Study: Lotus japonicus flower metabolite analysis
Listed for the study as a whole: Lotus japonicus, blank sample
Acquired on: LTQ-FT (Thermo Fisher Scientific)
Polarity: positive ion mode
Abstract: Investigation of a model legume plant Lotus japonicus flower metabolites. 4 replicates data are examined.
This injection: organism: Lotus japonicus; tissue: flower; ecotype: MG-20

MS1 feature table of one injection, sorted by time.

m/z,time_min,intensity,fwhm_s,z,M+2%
324.208,7.58,6.0e3,3,-,-
360.150,7.60,1.1e4,39,-,-
441.019,7.60,9.3e3,15,-,-
363.997,7.60,2.3e3,7,-,-
238.092,7.66,1.1e4,12,-,-
259.021,7.70,2.2e3,8,-,-
392.288,7.73,2.3e3,11,-,-
230.990,7.73,1.6e3,6,-,-
224.186,7.74,6.9e3,50,-,-
286.150,7.74,2.0e3,7,-,-
266.228,7.74,1.8e3,11,-,-
205.117,7.81,1.8e4,3,-,-
324.206,7.81,7.9e3,3,-,-
365.106,7.81,4.3e3,3,-,-
436.343,7.81,3.8e3,43,-,-
210.059,7.84,1.6e4,3,-,-
229.143,7.84,2.2e3,8,-,-
363.997,7.84,1.2e3,6,-,-
306.997,7.86,2.6e3,4,-,-
294.259,7.91,2.5e3,27,-,-
295.267,7.93,8.7e3,177,-,-
328.124,7.93,1.5e3,8,-,-
306.997,7.99,4.9e3,7,-,-
392.288,8.04,2.0e3,13,-,-
340.124,8.12,1.4e4,18,-,-
363.997,8.14,1.6e3,6,-,-
271.188,8.15,1.9e3,4,-,-
201.123,8.17,1.4e4,10,-,-
231.134,8.19,2.0e3,17,-,-
392.288,8.19,1.7e3,6,-,-
482.108,8.21,1.2e4,39,-,-
308.091,8.22,2.0e3,6,-,-
270.117,8.23,8.2e3,3,-,-
328.124,8.29,3.0e3,18,-,-
280.248,8.32,1.6e3,4,-,-
271.188,8.40,2.1e3,6,-,-
402.243,8.45,2.1e3,5,-,-
324.208,8.45,1.7e3,5,-,-
401.240,8.48,9.5e3,20,-,-
324.207,8.52,2.1e3,5,-,-
